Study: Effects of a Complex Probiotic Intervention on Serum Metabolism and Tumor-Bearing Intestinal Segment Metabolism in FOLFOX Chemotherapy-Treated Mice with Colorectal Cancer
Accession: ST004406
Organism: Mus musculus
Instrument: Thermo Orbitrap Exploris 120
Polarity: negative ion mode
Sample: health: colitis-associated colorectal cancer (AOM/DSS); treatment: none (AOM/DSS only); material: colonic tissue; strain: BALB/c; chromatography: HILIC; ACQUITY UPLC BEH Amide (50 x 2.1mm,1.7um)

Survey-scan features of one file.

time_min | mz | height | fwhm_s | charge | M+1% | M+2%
1.64 | 143.034 | 2.3e5 | 7 | - | - | -
1.64 | 99.021 | 2.3e5 | 22 | - | - | -
1.64 | 208.061 | 2.2e5 | 6 | - | - | -
1.64 | 429.295 | 2.1e5 | 3 | - | - | -
1.64 | 185.038 | 2.0e5 | 9 | - | - | -
1.64 | 199.058 | 2.0e5 | 4 | - | - | -
1.64 | 218.006 | 1.7e5 | 15 | - | - | -
1.64 | 841.642 | 1.7e5 | 4 | - | - | -
1.64 | 844.611 | 1.7e5 | 15 | - | - | -
1.65 | 185.021 | 9.8e5 | 12 | - | - | -
1.65 | 177.040 | 7.9e5 | 30 | - | - | -
1.65 | 203.022 | 3.6e5 | 24 | - | - | -
1.65 | 279.083 | 3.4e5 | 4 | - | - | -
1.65 | 98.029 | 3.2e5 | 7 | - | - | -
1.65 | 187.019 | 3.1e5 | 9 | - | - | -
1.65 | 441.240 | 2.6e5 | 7 | - | - | -
1.65 | 815.626 | 2.5e5 | 5 | - | - | -
1.65 | 197.056 | 2.5e5 | 41 | - | - | -
1.65 | 817.642 | 1.9e5 | 5 | - | - | -
1.65 | 227.201 | 1.8e5 | 30 | - | - | -
1.66 | 107.050 | 1.9e6 | 5 | 1 | 9 | -
1.66 | 405.263 | 9.0e5 | 7 | 1 | 33 | -
1.66 | 233.042 | 5.2e5 | 5 | - | - | -
1.66 | 413.275 | 4.3e5 | 5 | - | - | -
1.66 | 449.252 | 3.3e5 | 5 | - | - | -
1.66 | 235.973 | 3.2e5 | 21 | - | - | -
1.66 | 293.064 | 2.6e5 | 3 | - | - | -
1.66 | 249.016 | 2.4e5 | 4 | - | - | -
1.66 | 182.012 | 2.3e5 | 3 | - | - | -
1.66 | 296.099 | 2.3e5 | 6 | - | - | -
1.66 | 819.620 | 2.2e5 | 3 | - | - | -
1.66 | 343.211 | 2.1e5 | 49 | - | - | -
1.66 | 842.548 | 2.1e5 | 5 | - | - | -
1.66 | 432.222 | 1.8e5 | 8 | - | - | -
1.68 | 217.002 | 2.0e6 | 26 | - | - | -
1.68 | 156.990 | 1.5e6 | 29 | - | - | -
1.68 | 792.584 | 8.1e5 | 7 | 1 | 50 | -
1.68 | 102.031 | 5.6e5 | 26 | - | - | -
1.68 | 142.050 | 4.0e5 | 5 | - | - | -
1.68 | 381.096 | 4.0e5 | 4 | - | - | -
